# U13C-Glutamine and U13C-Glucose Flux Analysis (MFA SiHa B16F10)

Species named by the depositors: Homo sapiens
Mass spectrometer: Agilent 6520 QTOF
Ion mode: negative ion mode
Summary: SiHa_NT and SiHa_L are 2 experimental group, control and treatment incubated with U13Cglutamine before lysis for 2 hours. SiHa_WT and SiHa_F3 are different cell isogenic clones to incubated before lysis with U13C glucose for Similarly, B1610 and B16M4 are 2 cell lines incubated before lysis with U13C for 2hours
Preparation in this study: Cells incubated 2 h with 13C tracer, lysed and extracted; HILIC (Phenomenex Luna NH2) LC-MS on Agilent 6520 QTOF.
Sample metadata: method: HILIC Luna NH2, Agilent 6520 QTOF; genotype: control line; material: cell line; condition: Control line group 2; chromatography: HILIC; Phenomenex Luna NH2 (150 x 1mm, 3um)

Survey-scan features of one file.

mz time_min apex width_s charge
441.872 20.53 1.1e3 34 -
473.286 20.53 1.0e3 12 -
463.278 20.53 9.6e2 48 -
447.998 20.53 8.4e2 14 -
426.022 20.55 2.7e3 25 1
413.856 20.55 1.7e3 8 -
248.972 20.55 1.5e3 43 -
580.813 20.55 1.0e3 11 -
374.854 20.56 9.1e2 14 -
155.060 20.58 1.4e3 18 -
208.069 20.58 1.4e3 47 -
270.932 20.58 1.1e3 10 -
217.101 20.58 8.5e2 84 -
285.047 20.60 1.1e3 15 -
235.108 20.60 9.0e2 42 -
380.907 20.61 1.3e3 18 -
265.006 20.61 1.0e3 6 -
186.974 20.63 2.0e3 18 -
120.038 20.65 2.7e3 8 -
351.857 20.65 9.2e2 9 -
134.973 20.66 1.7e3 9 -
255.232 20.66 1.2e3 36 -
330.901 20.68 1.1e3 45 -
374.858 20.68 9.9e2 6 -
691.975 20.70 2.1e3 10 -
261.059 20.70 1.9e3 6 -
1176.235 20.70 1.3e3 7 -
399.860 20.70 1.2e3 10 -
119.136 20.70 1.0e3 7 -
285.095 20.70 9.5e2 30 -
312.899 20.71 2.6e3 69 -
434.294 20.71 1.1e3 22 -
807.989 20.73 1.0e3 11 -
237.094 20.73 9.3e2 6 -
295.888 20.78 9.1e2 39 -
361.189 20.78 8.7e2 14 -
193.048 20.80 1.1e3 8 -
196.992 20.80 9.6e2 7 -
150.938 20.81 1.6e3 100 -
275.105 20.83 1.3e3 19 -
312.986 20.83 1.3e3 137 -
270.933 20.85 1.4e3 10 -
152.931 20.86 9.0e2 24 -
273.007 20.88 9.2e2 8 -
288.912 20.90 1.6e3 43 -
212.915 20.90 1.2e3 16 -
265.006 20.90 1.1e3 6 -
310.088 20.90 9.8e2 36 -
404.232 20.90 9.1e2 32 -
413.873 20.93 1.8e3 9 -
275.880 20.93 1.3e3 40 -
141.016 20.95 2.4e3 6 -
605.994 20.95 1.6e3 5 -
379.906 20.95 9.1e2 42 -
1033.987 20.96 2.3e3 6 -
413.825 20.96 1.9e3 9 -
283.263 20.96 1.8e3 6 -
253.021 20.96 1.5e3 147 -
261.124 20.96 9.5e2 14 -
374.857 20.96 9.2e2 12 -
353.857 20.98 2.3e3 77 -
416.268 20.98 1.6e3 57 -
339.896 20.98 1.1e3 50 -
177.894 20.98 9.3e2 14 -
311.093 20.98 8.9e2 15 -
254.957 21.00 1.2e3 16 -
416.873 21.01 1.7e3 40 -
176.924 21.05 2.6e3 9 -
196.994 21.05 1.1e3 44 -
193.045 21.05 1.0e3 10 -
285.098 21.05 1.0e3 25 -
596.801 21.06 1.2e3 49 -
423.274 21.06 1.0e3 36 -
353.860 21.08 2.1e3 16 -
233.044 21.08 1.6e3 39 -
310.092 21.08 9.3e2 32 -
416.268 21.10 1.5e3 89 -
312.896 21.11 2.8e3 7 -
248.972 21.11 1.3e3 19 -
275.108 21.11 1.1e3 14 -
288.909 21.13 1.5e3 9 1
212.915 21.13 1.2e3 16 -
489.286 21.13 8.8e2 14 -
177.036 21.15 1.3e3 12 -
390.252 21.15 1.2e3 68 -
193.052 21.15 1.0e3 13 -
295.890 21.15 9.8e2 18 -
176.924 21.16 2.5e3 6 -
260.918 21.16 1.3e3 60 -
253.019 21.16 1.2e3 11 -
208.068 21.16 9.3e2 9 -
434.293 21.16 9.0e2 53 -
450.291 21.18 1.0e3 116 -
521.983 21.20 9.7e2 19 -
285.045 21.21 8.8e2 8 -
596.806 21.23 1.4e3 12 -
356.994 21.23 1.3e3 21 -
150.939 21.23 1.3e3 12 -
514.947 21.23 1.1e3 97 -
432.264 21.25 1.5e3 68 -
265.003 21.25 1.2e3 10 -
314.895 21.25 1.0e3 11 -
208.070 21.26 1.2e3 40 -
560.805 21.26 1.2e3 30 -
270.934 21.26 1.1e3 20 -
516.803 21.26 9.9e2 17 -
374.864 21.26 9.5e2 9 -
371.868 21.28 2.7e3 218 -
276.881 21.28 1.2e3 25 -
551.813 21.28 1.2e3 48 -
114.927 21.30 1.4e3 60 -
146.030 21.30 1.1e3 44 -
379.910 21.30 9.1e2 18 -
526.997 21.30 8.5e2 25 -
459.832 21.33 9.3e2 26 -
314.889 21.35 9.2e2 8 -
404.232 21.36 9.1e2 24 -
255.232 21.38 2.4e3 4 -
141.016 21.38 2.1e3 4 -
233.045 21.38 1.4e3 17 -
254.958 21.40 1.3e3 24 -
428.836 21.40 1.3e3 14 -
192.069 21.40 1.1e3 24 -
285.094 21.40 9.9e2 4 -
340.893 21.40 8.8e2 35 -
260.916 21.41 1.2e3 5 -
560.808 21.41 1.1e3 27 -
337.063 21.41 1.1e3 6 -
309.086 21.43 1.1e3 81 -
351.858 21.43 9.3e2 22 -
168.964 21.43 9.2e2 23 -
593.778 21.43 8.9e2 28 -
150.937 21.45 1.2e3 25 -
254.908 21.46 1.7e3 13 -
374.858 21.46 1.1e3 16 -
434.286 21.46 1.1e3 8 -
397.041 21.48 8.7e2 18 -
351.865 21.50 1.0e3 7 -
463.277 21.50 9.7e2 13 -
212.915 21.51 1.2e3 23 -
288.909 21.51 1.2e3 39 -
152.930 21.51 1.0e3 6 -
177.031 21.51 9.8e2 12 -
473.287 21.53 1.0e3 22 1
317.891 21.53 9.3e2 24 -
595.786 21.56 1.5e3 45 -
285.099 21.56 1.1e3 8 -
261.126 21.56 9.9e2 18 -
276.930 21.61 9.8e2 22 -
637.785 21.63 1.0e3 44 -
198.954 21.65 1.0e3 86 -
254.904 21.66 1.5e3 17 -
288.913 21.68 1.2e3 10 -
260.920 21.70 1.5e3 21 -
489.288 21.70 8.7e2 27 1
459.827 21.71 1.0e3 11 -
177.895 21.71 9.3e2 11 -
259.921 21.73 2.2e3 83 -
595.784 21.73 1.5e3 8 -
459.308 21.73 1.0e3 54 -
285.048 21.75 1.2e3 37 -
596.809 21.78 2.0e3 41 1
196.992 21.78 8.9e2 7 -
432.832 21.80 1.6e3 110 -
630.793 21.80 1.0e3 72 -
473.289 21.80 9.3e2 16 -
255.233 21.81 2.8e3 5 -
141.015 21.81 2.0e3 5 -
605.997 21.81 1.8e3 3 -
283.265 21.83 1.3e3 8 -
475.303 21.83 1.2e3 43 -
276.879 21.85 1.2e3 49 -
447.271 21.85 1.1e3 12 -
423.274 21.85 1.0e3 50 -
235.111 21.85 9.0e2 64 -
459.305 21.85 8.7e2 13 -
254.957 21.86 1.3e3 47 -
550.768 21.86 1.3e3 102 -
492.800 21.86 1.2e3 112 -
307.081 21.88 1.6e3 72 -
340.898 21.88 9.5e2 7 -
431.831 21.91 1.5e3 9 -
672.753 21.91 9.8e2 61 -
1033.987 21.93 2.4e3 6 -
606.000 21.93 2.0e3 3 -
285.050 21.93 1.2e3 15 -
208.069 21.95 1.2e3 8 -
193.050 21.95 1.1e3 9 -
177.039 21.96 1.2e3 19 -
270.930 21.98 1.2e3 32 -
285.097 21.98 1.1e3 5 -
491.801 22.00 1.2e3 118 -
253.019 22.01 1.6e3 9 -
432.262 22.01 1.4e3 35 -
551.812 22.01 1.1e3 14 -
146.029 22.01 9.3e2 45 -
698.755 22.01 8.7e2 35 -
431.835 22.03 1.7e3 173 -
314.896 22.03 9.9e2 13 -
330.902 22.03 9.7e2 24 -
152.931 22.03 8.6e2 115 -
217.101 22.03 8.6e2 85 -
461.292 22.05 1.2e3 97 -
157.123 22.06 1.2e3 70 -
309.085 22.06 1.0e3 51 -
177.894 22.06 9.8e2 6 -
176.979 22.08 1.5e3 7 -
233.044 22.08 1.5e3 44 -
285.047 22.08 1.4e3 34 -
285.095 22.08 1.0e3 33 -
435.279 22.08 8.5e2 50 -
372.865 22.10 2.8e3 89 -
516.818 22.10 1.3e3 8 -
150.937 22.11 1.2e3 48 -
700.793 22.11 1.1e3 33 -
340.893 22.11 1.0e3 17 -
276.928 22.11 9.0e2 9 -
361.189 22.11 8.6e2 58 -
295.891 22.13 1.0e3 26 -
838.741 22.13 8.6e2 5 -
116.929 22.15 2.7e3 121 -
312.985 22.15 1.3e3 16 -
399.863 22.16 2.7e3 83 -
264.008 22.18 1.1e3 17 -
314.888 22.20 1.2e3 10 -
176.973 22.21 1.4e3 8 -
212.919 22.21 1.0e3 11 -
492.800 22.21 9.1e2 12 1
354.856 22.23 2.3e3 149 -
265.005 22.23 8.6e2 40 -
330.900 22.25 1.0e3 17 -
423.270 22.25 1.0e3 7 -
320.890 22.25 9.8e2 14 -
270.882 22.26 2.6e3 159 -
192.069 22.26 1.4e3 46 -
295.887 22.26 8.6e2 12 -
433.294 22.28 2.4e3 88 -
174.059 22.28 1.9e3 89 -
699.794 22.28 1.0e3 25 -
376.857 22.28 8.9e2 28 -
330.998 22.28 8.6e2 30 -
276.882 22.30 1.1e3 7 -
288.909 22.30 9.7e2 16 -
432.264 22.30 9.6e2 61 -
614.783 22.30 9.2e2 44 -
175.955 22.31 8.7e2 26 -
786.759 22.35 8.7e2 19 -
423.275 22.36 9.2e2 65 -
317.891 22.38 1.4e3 76 -
276.880 22.38 1.3e3 31 -
475.034 22.38 8.4e2 21 -
417.872 22.40 1.0e3 72 -
690.767 22.40 9.0e2 34 -
270.935 22.40 8.9e2 13 -
177.038 22.41 1.1e3 35 -
318.148 22.41 9.9e2 8 -
521.846 22.43 1.3e3 26 -
630.793 22.43 1.2e3 31 1
176.924 22.45 2.5e3 62 -
254.958 22.45 1.5e3 20 -
295.889 22.45 1.1e3 104 -
559.811 22.45 9.4e2 49 -
351.860 22.45 9.1e2 30 -
683.788 22.48 1.3e3 36 -
374.861 22.48 1.1e3 8 -
432.834 22.51 1.2e3 19 -
422.860 22.51 9.1e2 15 -
459.308 22.53 1.1e3 47 -
196.994 22.53 9.4e2 41 -
491.800 22.55 9.5e2 10 -
176.976 22.56 1.4e3 34 -
314.882 22.56 1.2e3 8 -
340.897 22.56 1.0e3 54 -
684.789 22.56 9.4e2 45 -
138.937 22.58 2.2e3 151 -
681.790 22.58 1.5e3 12 -
459.830 22.58 1.3e3 84 -
492.800 22.58 8.9e2 21 -
351.862 22.58 8.7e2 33 -
330.902 22.60 1.1e3 68 -
330.846 22.60 8.6e2 26 -
516.823 22.61 1.2e3 17 -
735.769 22.61 1.0e3 68 -
307.077 22.63 1.4e3 7 -
120.037 22.63 1.1e3 15 -
193.052 22.63 9.6e2 28 -
1041.048 22.63 8.8e2 13 -
350.863 22.65 2.8e3 38 -
593.778 22.65 9.3e2 81 -
698.764 22.66 8.6e2 34 -
254.904 22.68 1.8e3 19 -
254.956 22.68 1.5e3 27 -
275.107 22.68 1.4e3 128 -
381.904 22.68 1.0e3 54 -
461.292 22.68 8.7e2 17 -
253.021 22.71 1.5e3 47 -
623.822 22.71 1.0e3 59 -
332.884 22.71 9.7e2 61 -
399.863 22.73 2.8e3 77 -
307.079 22.73 1.6e3 52 -
314.887 22.73 1.2e3 8 -
492.809 22.73 8.9e2 9 -
593.785 22.75 1.0e3 7 -
672.754 22.75 1.0e3 45 -
354.856 22.76 2.4e3 19 -
551.819 22.78 1.5e3 44 -
191.018 22.78 8.4e2 39 -
372.863 22.80 2.0e3 7 -
233.045 22.80 1.5e3 14 -
285.092 22.80 8.7e2 13 -
314.879 22.83 1.3e3 9 -
212.921 22.83 9.0e2 9 -
176.926 22.85 2.8e3 24 -
196.993 22.85 1.1e3 22 -
150.938 22.86 1.5e3 22 -
376.856 22.88 1.3e3 57 -
434.970 22.88 1.2e3 93 -
561.819 22.88 8.4e2 19 -
691.974 22.90 2.7e3 3 -
1030.014 22.90 2.6e3 3 -
956.975 22.90 1.4e3 6 -
373.861 22.90 8.9e2 29 -
198.953 22.91 1.3e3 22 -
598.820 22.91 1.1e3 76 -
475.305 22.93 1.0e3 39 -
362.897 22.93 8.5e2 25 -
698.766 22.93 8.4e2 14 -
475.298 22.95 8.5e2 20 -
683.791 22.96 1.6e3 28 -
416.273 22.96 9.2e2 9 -
514.946 22.98 1.2e3 32 -
265.005 22.98 1.1e3 8 -
516.821 23.00 1.3e3 15 -
312.989 23.00 1.1e3 18 -
742.757 23.00 9.9e2 63 -
210.919 23.03 2.5e3 6 -
150.939 23.03 1.3e3 12 -
716.759 23.03 1.2e3 99 1
674.790 23.03 8.9e2 63 -
195.031 23.05 1.4e3 27 -
332.888 23.05 9.6e2 8 -
690.763 23.05 8.5e2 33 -
214.914 23.08 2.6e3 165 -
260.919 23.08 2.3e3 69 -
640.782 23.08 2.0e3 286 -
320.888 23.08 1.1e3 23 -
597.819 23.10 1.5e3 131 -
400.862 23.11 1.4e3 140 -
233.044 23.11 1.4e3 44 -
698.769 23.13 9.2e2 29 -
521.848 23.15 1.3e3 44 -
193.053 23.15 1.1e3 38 -
276.878 23.15 1.0e3 9 -
593.781 23.15 9.4e2 20 -
702.793 23.16 9.1e2 41 -
603.814 23.16 8.9e2 27 -
120.040 23.16 8.7e2 10 -
502.837 23.20 2.4e3 264 -
254.907 23.20 2.1e3 72 -
447.274 23.21 9.7e2 52 -
285.098 23.23 1.2e3 15 -
543.848 23.23 1.0e3 22 -
253.023 23.25 1.4e3 5 -
503.837 23.25 9.2e2 52 -
150.936 23.26 1.2e3 64 -
614.784 23.26 1.1e3 94 -
839.744 23.26 9.9e2 65 -
422.859 23.26 9.1e2 45 -
595.799 23.28 2.2e3 64 -
308.084 23.28 1.3e3 6 -
492.803 23.28 1.2e3 72 -
484.880 23.28 8.6e2 35 -
356.995 23.30 1.6e3 183 -
374.855 23.30 1.1e3 10 -
562.826 23.30 1.0e3 10 -
416.270 23.30 9.2e2 18 1
514.941 23.30 8.9e2 12 -
654.756 23.30 8.6e2 14 -
210.916 23.31 2.8e3 41 -
428.838 23.31 1.3e3 141 -
699.800 23.31 1.2e3 14 -
350.908 23.31 1.1e3 15 -
196.990 23.31 8.9e2 10 -
332.882 23.35 1.1e3 14 -
320.886 23.36 1.0e3 37 -
503.831 23.38 9.0e2 12 -
255.233 23.40 1.0e3 54 -
332.886 23.40 9.8e2 10 -
285.047 23.41 1.6e3 78 -
691.977 23.41 1.5e3 4 -
198.955 23.41 1.2e3 26 -
1030.015 23.41 1.1e3 9 -
350.864 23.43 2.1e3 12 -
543.848 23.43 1.1e3 41 -
674.790 23.43 8.9e2 13 -
432.267 23.45 8.6e2 12 -
516.803 23.46 1.3e3 9 -
576.822 23.46 9.3e2 89 -
443.866 23.46 9.0e2 41 -
381.905 23.50 1.4e3 43 -
